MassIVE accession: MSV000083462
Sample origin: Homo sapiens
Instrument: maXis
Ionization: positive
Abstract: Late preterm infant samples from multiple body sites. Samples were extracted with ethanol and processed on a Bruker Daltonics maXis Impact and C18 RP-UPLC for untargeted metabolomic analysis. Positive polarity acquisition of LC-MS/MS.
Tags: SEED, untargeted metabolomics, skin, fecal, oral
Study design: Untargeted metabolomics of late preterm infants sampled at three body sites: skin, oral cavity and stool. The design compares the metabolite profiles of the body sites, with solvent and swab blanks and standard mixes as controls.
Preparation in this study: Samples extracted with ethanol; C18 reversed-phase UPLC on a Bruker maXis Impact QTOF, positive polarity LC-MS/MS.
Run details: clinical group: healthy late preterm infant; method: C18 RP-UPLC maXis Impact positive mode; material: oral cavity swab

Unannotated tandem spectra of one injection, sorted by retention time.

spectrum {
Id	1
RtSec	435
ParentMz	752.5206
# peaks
x=749.5021 y=3
x=752.5211 y=100
}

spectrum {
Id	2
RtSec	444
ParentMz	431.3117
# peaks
x=89.0592 y=5
x=102.0684 y=1
x=133.0858 y=4
x=207.0537 y=2
x=233.0692 y=1
x=251.0803 y=3
x=277.0937 y=2
x=321.1234 y=1
x=406.2625 y=2
x=428.2724 y=15
x=428.7733 y=16
x=429.3192 y=100
}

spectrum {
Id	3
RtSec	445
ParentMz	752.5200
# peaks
x=751.5170 y=100
x=752.5207 y=37
}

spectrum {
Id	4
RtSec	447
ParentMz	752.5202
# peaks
x=751.5169 y=100
x=752.5203 y=38
}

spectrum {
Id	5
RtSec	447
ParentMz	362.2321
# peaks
x=139.0518 y=3
x=161.0647 y=6
x=163.0269 y=6
x=181.0387 y=5
x=183.0786 y=4
x=189.0437 y=6
x=205.0896 y=4
x=207.0534 y=18
x=225.0654 y=3
x=227.1033 y=5
x=233.0697 y=12
x=249.1150 y=2
x=251.0795 y=26
x=271.1292 y=4
x=277.0960 y=17
x=296.1919 y=3
x=303.1124 y=3
x=318.2035 y=3
x=321.1204 y=8
x=340.2191 y=12
x=340.7229 y=5
x=362.2326 y=100
}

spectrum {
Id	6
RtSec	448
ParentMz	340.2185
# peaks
x=105.0319 y=12
x=145.0175 y=4
x=161.0643 y=10
x=163.0278 y=10
x=163.0757 y=10
x=181.0381 y=10
x=183.0782 y=9
x=189.0439 y=6
x=205.0902 y=6
x=207.0535 y=23
x=225.0649 y=5
x=227.1038 y=9
x=233.0694 y=16
x=249.1182 y=9
x=251.0799 y=35
x=274.1799 y=4
x=277.0960 y=23
x=298.2733 y=5
x=318.2066 y=17
x=318.7089 y=5
x=321.1225 y=10
x=340.2196 y=100
}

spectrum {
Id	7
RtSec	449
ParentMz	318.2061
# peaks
x=105.0318 y=5
x=137.0116 y=4
x=139.0513 y=4
x=145.0176 y=6
x=148.0576 y=4
x=149.0594 y=12
x=150.0630 y=8
x=161.0646 y=20
x=163.0275 y=17
x=181.0381 y=13
x=183.0784 y=21
x=189.0437 y=11
x=205.0913 y=11
x=207.0545 y=39
x=225.0640 y=14
x=227.1050 y=13
x=233.0694 y=19
x=251.0801 y=43
x=252.0835 y=5
x=277.0963 y=30
x=296.1919 y=13
x=318.2064 y=100
}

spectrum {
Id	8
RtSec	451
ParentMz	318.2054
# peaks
x=105.0342 y=11
x=139.0500 y=6
x=145.0149 y=9
x=149.0597 y=30
x=150.0630 y=17
x=161.0639 y=22
x=163.0264 y=20
x=181.0374 y=15
x=183.0781 y=14
x=189.0418 y=18
x=205.0913 y=12
x=207.0544 y=47
x=225.0644 y=9
x=227.1077 y=7
x=233.0686 y=29
x=251.0809 y=56
x=274.1788 y=6
x=275.1885 y=7
x=277.0966 y=32
x=296.1937 y=18
x=296.6963 y=9
x=318.2072 y=100
}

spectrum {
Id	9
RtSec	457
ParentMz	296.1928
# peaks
x=100.9914 y=7
x=126.0441 y=8
x=137.0124 y=7
x=139.0509 y=7
x=145.0182 y=11
x=148.0568 y=8
x=161.0650 y=37
x=163.0278 y=28
x=181.0381 y=28
x=183.0783 y=29
x=189.0417 y=16
x=205.0904 y=27
x=206.0943 y=4
x=207.0537 y=65
x=225.0654 y=12
x=233.0695 y=27
x=251.0800 y=70
x=252.0835 y=8
x=274.1808 y=14
x=275.1871 y=4
x=277.0945 y=46
x=296.1925 y=100
}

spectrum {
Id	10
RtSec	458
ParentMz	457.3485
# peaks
x=119.0855 y=1
x=133.1008 y=2
x=135.1168 y=3
x=147.1165 y=1
x=163.1485 y=2
x=175.1116 y=1
x=189.1637 y=7
x=207.1749 y=15
x=208.1788 y=3
x=215.1440 y=4
x=229.1589 y=14
x=230.1638 y=2
x=231.1751 y=2
x=233.1537 y=9
x=234.1578 y=1
x=247.1693 y=5
x=248.1728 y=1
x=399.3105 y=2
x=437.3428 y=7
x=438.3432 y=3
x=455.3506 y=8
x=457.3495 y=100
}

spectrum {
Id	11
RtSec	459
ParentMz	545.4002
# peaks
x=133.0866 y=1
x=459.2968 y=1
x=487.3585 y=1
x=503.3251 y=1
x=543.3847 y=3
x=545.4016 y=100
}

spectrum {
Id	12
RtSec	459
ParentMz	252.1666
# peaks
x=100.9895 y=22
x=113.0370 y=11
x=119.0011 y=27
x=126.0427 y=32
x=135.0458 y=6
x=137.0114 y=23
x=139.0523 y=52
x=143.0022 y=8
x=145.0172 y=52
x=147.0495 y=6
x=148.0564 y=18
x=160.0531 y=10
x=161.0124 y=8
x=161.0650 y=82
x=163.0269 y=82
x=181.0392 y=48
x=182.0416 y=7
x=189.0441 y=30
x=207.0541 y=100
x=225.0636 y=19
x=233.0700 y=36
x=252.1693 y=11
}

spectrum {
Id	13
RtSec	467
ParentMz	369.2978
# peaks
x=121.1003 y=1
x=163.0267 y=1
x=181.0386 y=1
x=233.0692 y=1
x=251.0809 y=2
x=321.1183 y=1
x=347.2269 y=2
x=365.1548 y=1
x=367.2727 y=1
x=369.2975 y=100
}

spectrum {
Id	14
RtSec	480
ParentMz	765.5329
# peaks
x=89.0595 y=1
x=133.0849 y=2
x=177.1131 y=1
x=337.1042 y=1
x=449.3018 y=22
x=450.3060 y=6
x=451.3134 y=1
x=762.5310 y=1
x=763.4231 y=1
x=763.5091 y=1
x=765.5333 y=100
}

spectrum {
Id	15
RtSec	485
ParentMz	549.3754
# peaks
x=201.1113 y=1
x=337.1065 y=2
x=381.1899 y=1
x=545.4009 y=3
x=546.4056 y=96
x=547.2885 y=1
x=547.3610 y=6
x=547.4082 y=28
x=549.3747 y=100
}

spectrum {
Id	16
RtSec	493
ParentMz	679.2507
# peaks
x=215.1260 y=1
x=243.0990 y=1
x=337.1053 y=51
x=338.1052 y=9
x=339.1118 y=2
x=365.1356 y=100
x=366.1396 y=22
x=367.1434 y=3
x=676.3991 y=1
x=676.4609 y=2
x=677.4319 y=3
x=677.4706 y=6
}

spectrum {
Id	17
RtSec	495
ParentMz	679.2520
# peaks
x=215.1279 y=2
x=337.1047 y=47
x=338.1071 y=11
x=365.1356 y=100
x=366.1400 y=21
x=367.1396 y=3
x=677.4660 y=5
}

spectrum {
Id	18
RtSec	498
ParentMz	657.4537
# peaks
x=89.0605 y=4
x=317.1792 y=3
x=337.1052 y=5
x=338.1086 y=6
x=339.1123 y=5
x=349.1873 y=5
x=641.4825 y=3
x=654.4011 y=3
x=654.4473 y=6
x=655.4465 y=17
x=657.4508 y=100
}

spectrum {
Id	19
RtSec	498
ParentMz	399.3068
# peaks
x=95.0831 y=4
x=105.0336 y=5
x=115.9653 y=7
x=117.9582 y=4
x=137.1312 y=4
x=149.0599 y=6
x=397.2935 y=28
x=399.3093 y=100
}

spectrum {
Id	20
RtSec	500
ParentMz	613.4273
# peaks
x=109.0982 y=2
x=133.0862 y=3
x=135.1186 y=2
x=177.1112 y=2
x=215.1272 y=2
x=317.1727 y=5
x=337.1045 y=3
x=409.3478 y=2
x=415.2622 y=3
x=443.3319 y=3
x=609.9041 y=2
x=610.2751 y=2
x=610.3445 y=22
x=610.4086 y=6
x=611.3405 y=7
x=611.4161 y=18
x=613.4272 y=100
}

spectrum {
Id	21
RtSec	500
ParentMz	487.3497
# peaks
x=81.0690 y=6
x=97.1016 y=6
x=159.0840 y=7
x=249.1866 y=7
x=423.3300 y=8
x=433.3071 y=12
x=445.3326 y=8
x=484.3692 y=8
x=485.3441 y=100
}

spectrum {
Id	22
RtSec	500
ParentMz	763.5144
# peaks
x=133.0854 y=4
x=141.0914 y=4
x=184.0729 y=15
x=283.2657 y=6
x=337.1039 y=21
x=338.1074 y=4
x=365.1367 y=7
x=445.2236 y=5
x=449.2807 y=4
x=449.3109 y=4
x=475.3175 y=4
x=760.4907 y=22
x=760.9952 y=16
x=761.4301 y=6
x=761.5352 y=38
x=761.9953 y=4
x=763.5146 y=100
}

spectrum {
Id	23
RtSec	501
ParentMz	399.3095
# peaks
x=95.0846 y=5
x=97.0651 y=4
x=109.1012 y=7
x=115.9625 y=5
x=379.3172 y=7
x=380.3189 y=10
x=381.3151 y=8
x=397.2902 y=19
x=397.3271 y=7
x=399.3095 y=100
}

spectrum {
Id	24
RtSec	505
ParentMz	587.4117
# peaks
x=109.1012 y=1
x=117.0934 y=2
x=149.0550 y=1
x=177.1270 y=2
x=207.0999 y=1
x=215.1266 y=1
x=261.1319 y=1
x=263.1614 y=1
x=284.2693 y=1
x=285.2676 y=1
x=317.1753 y=1
x=411.3611 y=1
x=558.0211 y=2
x=584.4200 y=2
x=585.4301 y=10
x=587.4124 y=100
}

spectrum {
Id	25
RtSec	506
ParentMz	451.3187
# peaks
x=109.0990 y=3
x=131.0856 y=2
x=145.0995 y=3
x=189.1607 y=4
x=207.1350 y=2
x=233.1569 y=3
x=283.2617 y=9
x=284.2661 y=5
x=331.1767 y=2
x=375.3044 y=2
x=407.2978 y=2
x=407.3308 y=11
x=419.3301 y=2
x=433.3043 y=5
x=435.3271 y=4
x=437.3458 y=4
x=449.2622 y=2
x=449.3019 y=4
x=451.3196 y=100
}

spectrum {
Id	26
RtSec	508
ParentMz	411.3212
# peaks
x=93.0676 y=61
x=121.1011 y=61
x=133.1013 y=50
x=145.1013 y=73
x=148.1208 y=53
x=201.1669 y=100
x=227.1733 y=54
x=393.3518 y=54
x=409.3114 y=59
}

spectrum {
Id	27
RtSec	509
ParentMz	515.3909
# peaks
x=309.2737 y=2
x=475.3150 y=2
x=477.3350 y=10
x=478.3377 y=4
x=495.3432 y=6
x=496.3466 y=3
x=513.2995 y=3
x=513.3608 y=7
x=515.3925 y=100
}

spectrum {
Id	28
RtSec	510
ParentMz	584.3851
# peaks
x=85.1019 y=3
x=89.0597 y=5
x=133.0862 y=7
x=177.1109 y=3
x=177.1280 y=3
x=207.0993 y=3
x=219.1290 y=3
x=261.1299 y=3
x=267.1541 y=3
x=317.1709 y=4
x=319.1362 y=3
x=337.1016 y=3
x=525.2880 y=3
x=541.2946 y=3
x=558.0106 y=4
x=581.3271 y=3
x=581.3997 y=9
x=582.3172 y=2
x=582.3837 y=8
x=582.8740 y=2
x=584.3821 y=100
}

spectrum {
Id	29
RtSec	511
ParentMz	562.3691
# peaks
x=87.0426 y=5
x=89.0585 y=7
x=101.0562 y=4
x=133.0870 y=8
x=177.1136 y=13
x=207.1348 y=11
x=309.2796 y=5
x=559.3641 y=10
x=559.4091 y=20
x=559.8609 y=4
x=560.3654 y=7
x=560.4113 y=9
x=562.3685 y=100
}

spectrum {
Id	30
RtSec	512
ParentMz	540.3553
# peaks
x=89.0596 y=6
x=133.0864 y=16
x=166.0901 y=5
x=282.2798 y=5
x=337.1004 y=5
x=537.3710 y=15
x=538.3665 y=7
x=540.3599 y=100
}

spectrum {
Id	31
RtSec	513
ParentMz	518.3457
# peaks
x=89.0591 y=7
x=107.0837 y=5
x=133.0862 y=11
x=144.0762 y=5
x=227.1280 y=7
x=309.2809 y=7
x=313.2747 y=10
x=333.1906 y=5
x=515.3854 y=17
x=516.3458 y=12
x=516.3980 y=6
x=518.3428 y=100
}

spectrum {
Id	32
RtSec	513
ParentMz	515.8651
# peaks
x=125.0976 y=30
x=133.0871 y=74
x=144.0746 y=28
x=177.1114 y=39
x=313.2767 y=37
x=473.2959 y=34
x=513.3616 y=100
x=514.3616 y=32
}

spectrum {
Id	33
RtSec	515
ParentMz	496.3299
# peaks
x=83.0867 y=6
x=95.0861 y=4
x=133.0850 y=6
x=365.1379 y=5
x=493.2780 y=4
x=494.3264 y=5
x=494.5660 y=100
x=496.3313 y=68
}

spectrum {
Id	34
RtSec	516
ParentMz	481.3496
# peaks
x=89.0586 y=3
x=105.0305 y=3
x=125.0931 y=4
x=195.0979 y=4
x=478.3411 y=6
x=479.3429 y=7
x=481.3492 y=100
}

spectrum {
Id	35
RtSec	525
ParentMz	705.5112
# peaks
x=133.0862 y=3
x=158.0802 y=6
x=184.0755 y=8
x=190.0995 y=3
x=195.1229 y=2
x=337.1058 y=4
x=365.1369 y=100
x=366.1340 y=17
x=524.4352 y=3
x=542.4416 y=23
x=543.4429 y=9
x=702.4152 y=3
x=702.4589 y=3
x=702.5150 y=14
x=703.3743 y=3
x=703.4824 y=16
x=703.9545 y=2
x=705.5092 y=30
}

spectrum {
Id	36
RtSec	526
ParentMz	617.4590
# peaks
x=125.9912 y=2
x=269.9368 y=2
x=287.9459 y=4
x=289.9408 y=5
x=317.1694 y=3
x=331.9525 y=7
x=351.9606 y=7
x=353.9559 y=3
x=393.9712 y=10
x=413.9780 y=9
x=415.9728 y=9
x=416.9554 y=2
x=455.9886 y=11
x=457.9781 y=2
x=475.9942 y=15
x=477.9895 y=23
x=540.0058 y=71
x=541.0090 y=3
x=558.0139 y=23
x=614.4716 y=2
x=615.4420 y=6
x=617.4597 y=100
}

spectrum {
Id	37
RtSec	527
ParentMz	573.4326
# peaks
x=89.0592 y=1
x=133.0980 y=1
x=261.1084 y=2
x=337.1076 y=2
x=365.1379 y=1
x=411.3642 y=2
x=570.4225 y=1
x=571.4173 y=4
x=573.4332 y=100
}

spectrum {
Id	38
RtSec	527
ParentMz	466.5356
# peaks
x=242.2843 y=3
x=463.3249 y=3
x=466.5348 y=100
}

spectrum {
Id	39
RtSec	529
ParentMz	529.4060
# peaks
x=526.3751 y=1
x=527.3345 y=1
x=527.3890 y=4
x=529.4065 y=100
}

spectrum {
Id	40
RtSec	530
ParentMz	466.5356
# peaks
x=463.3354 y=4
x=464.3217 y=5
x=466.5356 y=100
}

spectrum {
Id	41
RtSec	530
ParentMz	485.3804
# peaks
x=443.2874 y=2
x=447.3219 y=2
x=466.3895 y=2
x=483.3553 y=4
x=485.3823 y=100
}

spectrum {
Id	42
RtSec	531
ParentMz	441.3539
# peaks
x=95.0845 y=2
x=109.1005 y=2
x=119.0854 y=3
x=133.1005 y=2
x=145.1023 y=2
x=175.1498 y=2
x=191.1815 y=2
x=245.1957 y=3
x=285.1773 y=2
x=301.2184 y=2
x=343.1722 y=2
x=383.3300 y=3
x=405.3137 y=2
x=423.3283 y=7
x=424.3323 y=3
x=425.3413 y=13
x=426.3447 y=4
x=438.4998 y=4
x=439.3586 y=5
x=439.4969 y=3
x=441.3565 y=100
}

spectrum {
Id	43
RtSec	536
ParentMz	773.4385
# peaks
x=184.0745 y=2
x=337.1050 y=25
x=338.1100 y=4
x=459.3237 y=100
x=460.3273 y=34
x=461.3318 y=5
x=477.3329 y=1
x=771.5375 y=1
}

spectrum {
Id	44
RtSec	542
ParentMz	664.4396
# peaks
x=89.0575 y=2
x=133.0857 y=5
x=136.0601 y=3
x=143.1046 y=4
x=144.0756 y=3
x=166.0908 y=3
x=177.1111 y=2
x=188.1040 y=4
x=221.1376 y=2
x=337.1027 y=5
x=338.1093 y=2
x=365.1312 y=2
x=377.2186 y=2
x=525.2899 y=2
x=661.4231 y=4
x=661.4730 y=8
x=662.3491 y=2
x=662.4541 y=5
x=664.4374 y=100
}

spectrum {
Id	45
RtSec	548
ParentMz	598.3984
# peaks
x=89.0622 y=4
x=133.0840 y=6
x=144.0769 y=4
x=162.9072 y=12
x=177.1112 y=4
x=217.1023 y=3
x=366.1406 y=3
x=439.3564 y=5
x=443.3327 y=4
x=595.3952 y=4
x=596.4086 y=5
x=596.4568 y=5
x=598.3994 y=100
}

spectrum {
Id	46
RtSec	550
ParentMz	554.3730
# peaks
x=133.0844 y=12
x=177.1118 y=5
x=550.6332 y=5
x=551.3964 y=5
x=551.6336 y=28
x=552.3840 y=8
x=552.6362 y=11
x=554.3715 y=100
}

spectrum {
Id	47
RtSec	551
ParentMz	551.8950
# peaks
x=133.0842 y=80
x=337.1031 y=100
x=399.3109 y=95
}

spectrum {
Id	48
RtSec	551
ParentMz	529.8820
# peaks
x=89.0598 y=44
x=133.0844 y=100
x=177.1137 y=65
x=333.1902 y=35
x=527.4224 y=78
}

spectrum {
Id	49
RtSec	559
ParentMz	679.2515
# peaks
x=243.1004 y=1
x=337.1056 y=46
x=338.1077 y=11
x=339.1107 y=2
x=365.1364 y=100
x=366.1388 y=22
x=367.1440 y=4
x=676.4874 y=1
x=677.4588 y=2
}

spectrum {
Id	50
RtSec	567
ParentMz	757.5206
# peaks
x=115.0725 y=2
x=117.0923 y=4
x=157.1041 y=3
x=175.1318 y=2
x=184.0732 y=19
x=186.1248 y=3
x=313.2007 y=2
x=331.2130 y=2
x=337.1032 y=2
x=389.2522 y=4
x=445.2368 y=2
x=447.2948 y=5
x=457.3150 y=2
x=505.3326 y=5
x=563.3786 y=5
x=621.4273 y=2
x=622.4229 y=2
x=679.4590 y=4
x=737.5075 y=2
x=754.5527 y=1
x=755.5588 y=6
x=757.5193 y=100
}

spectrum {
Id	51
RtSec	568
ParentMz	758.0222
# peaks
x=99.0798 y=3
x=117.0919 y=5
x=157.1040 y=2
x=175.1326 y=4
x=184.0739 y=28
x=186.1220 y=2
x=233.1775 y=4
x=331.2109 y=4
x=337.1013 y=3
x=389.2521 y=5
x=445.2410 y=3
x=447.2923 y=7
x=505.3347 y=6
x=506.3443 y=2
x=563.3776 y=4
x=679.4580 y=3
x=680.4581 y=2
x=737.5053 y=2
x=754.5478 y=3
x=755.5648 y=8
x=756.5155 y=14
x=758.0210 y=100
}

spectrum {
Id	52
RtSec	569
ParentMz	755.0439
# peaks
x=115.0750 y=18
x=117.0911 y=32
x=157.1212 y=15
x=175.1321 y=35
x=184.0734 y=100
x=186.1251 y=24
x=331.2078 y=18
x=337.1047 y=22
x=361.2692 y=15
x=389.2524 y=25
x=445.2298 y=16
x=447.2885 y=27
x=457.3182 y=15
x=505.3344 y=27
x=563.3754 y=24
x=621.4169 y=20
x=679.4583 y=22
x=680.4628 y=19
x=737.5029 y=17
x=751.5187 y=31
x=752.5245 y=32
x=753.5418 y=40
}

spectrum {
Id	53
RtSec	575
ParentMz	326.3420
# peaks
x=74.0576 y=4
x=115.9637 y=4
x=116.9710 y=6
x=192.8773 y=4
x=210.8829 y=7
x=220.8710 y=6
x=226.8962 y=4
x=228.8970 y=6
x=230.8651 y=4
x=233.8999 y=13
x=235.8979 y=6
x=238.8809 y=7
x=251.9117 y=3
x=253.9077 y=4
x=256.8887 y=10
x=258.8837 y=5
x=261.8962 y=9
x=269.9219 y=4
x=284.3307 y=5
x=326.3430 y=100
}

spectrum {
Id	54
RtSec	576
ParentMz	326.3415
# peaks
x=116.9737 y=10
x=118.9680 y=8
x=126.9656 y=4
x=212.8792 y=5
x=215.8920 y=9
x=228.8946 y=8
x=230.8656 y=5
x=230.8893 y=5
x=233.8996 y=16
x=235.8940 y=10
x=238.8763 y=7
x=246.9033 y=6
x=251.9085 y=9
x=256.8926 y=9
x=258.8860 y=8
x=261.8950 y=18
x=279.9046 y=6
x=281.8995 y=5
x=326.3436 y=100
}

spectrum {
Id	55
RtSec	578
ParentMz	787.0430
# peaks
x=117.0905 y=6
x=157.1023 y=3
x=175.1320 y=3
x=184.0729 y=34
x=185.0756 y=5
x=186.1245 y=3
x=215.1468 y=3
x=233.1729 y=3
x=331.2126 y=3
x=337.1092 y=3
x=389.2500 y=5
x=447.2935 y=6
x=505.3354 y=5
x=506.3348 y=3
x=563.3792 y=5
x=621.4160 y=5
x=679.4542 y=4
x=737.4980 y=3
x=783.5903 y=5
x=784.5951 y=6
x=785.5299 y=5
x=787.0420 y=100
}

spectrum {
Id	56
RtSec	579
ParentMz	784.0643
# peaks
x=99.0794 y=6
x=115.0777 y=9
x=117.0906 y=22
x=157.1045 y=12
x=175.1337 y=22
x=184.0740 y=100
x=186.1234 y=21
x=233.1756 y=16
x=313.1985 y=12
x=337.1079 y=10
x=389.2511 y=15
x=447.2925 y=20
x=448.2973 y=9
x=503.3160 y=8
x=505.3339 y=25
x=563.3749 y=23
x=564.3863 y=6
x=619.4055 y=6
x=621.4232 y=15
x=679.4642 y=12
x=737.4932 y=8
x=781.5736 y=7
}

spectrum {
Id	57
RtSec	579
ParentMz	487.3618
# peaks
x=123.0814 y=4
x=163.0737 y=4
x=485.3477 y=8
x=487.3620 y=100
}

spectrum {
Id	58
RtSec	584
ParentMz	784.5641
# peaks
x=117.0913 y=15
x=157.1036 y=7
x=157.1209 y=10
x=175.1348 y=11
x=184.0733 y=100
x=185.0776 y=7
x=186.1251 y=9
x=215.1450 y=6
x=337.1048 y=10
x=389.2502 y=10
x=429.2797 y=5
x=445.2402 y=6
x=447.2906 y=9
x=505.3244 y=7
x=563.3778 y=6
x=621.4232 y=5
x=622.4233 y=4
x=679.4543 y=6
x=737.5004 y=6
x=738.4940 y=4
x=781.5079 y=6
x=782.5667 y=6
}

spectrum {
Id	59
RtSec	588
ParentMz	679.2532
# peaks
x=337.1051 y=49
x=338.1091 y=9
x=339.1115 y=1
x=365.1364 y=100
x=366.1393 y=22
x=367.1418 y=3
x=677.4662 y=2
}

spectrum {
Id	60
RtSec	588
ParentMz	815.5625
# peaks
x=117.0905 y=6
x=157.1023 y=3
x=175.1318 y=8
x=184.0740 y=9
x=186.1259 y=6
x=233.1758 y=5
x=278.2524 y=3
x=337.1024 y=4
x=389.2540 y=4
x=390.2513 y=3
x=447.2915 y=6
x=448.2935 y=3
x=505.3409 y=5
x=563.3785 y=5
x=621.4188 y=6
x=634.5717 y=7
x=635.5839 y=2
x=679.4633 y=7
x=737.5061 y=4
x=795.5400 y=3
x=813.6093 y=3
x=815.5636 y=100
}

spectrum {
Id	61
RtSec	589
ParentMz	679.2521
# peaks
x=243.1009 y=2
x=337.1042 y=48
x=338.1063 y=10
x=339.1119 y=1
x=365.1366 y=100
x=366.1394 y=24
x=367.1424 y=4
x=677.4656 y=2
}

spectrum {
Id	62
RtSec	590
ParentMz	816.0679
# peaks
x=117.0898 y=4
x=157.1221 y=2
x=175.1339 y=5
x=184.0766 y=3
x=186.1236 y=5
x=233.1720 y=2
x=331.2162 y=2
x=337.1042 y=5
x=389.2478 y=3
x=447.2922 y=5
x=505.3349 y=4
x=563.3784 y=5
x=564.3843 y=4
x=621.4166 y=4
x=679.4598 y=5
x=737.5142 y=3
x=738.5029 y=2
x=795.5394 y=2
x=796.5482 y=2
x=813.5400 y=2
x=814.5517 y=4
x=816.0638 y=100
}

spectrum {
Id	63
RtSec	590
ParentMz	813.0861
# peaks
x=99.0801 y=56
x=117.0911 y=85
x=157.1036 y=64
x=157.1205 y=43
x=175.1344 y=74
x=184.0749 y=76
x=186.1229 y=54
x=215.1432 y=45
x=233.1752 y=57
x=337.1062 y=94
x=365.1359 y=38
x=389.2480 y=49
x=447.2930 y=100
x=448.3015 y=27
x=505.3348 y=92
x=506.3408 y=32
x=563.3808 y=56
x=621.4198 y=70
x=679.4617 y=78
x=680.4673 y=24
x=737.4986 y=48
x=795.5368 y=43
}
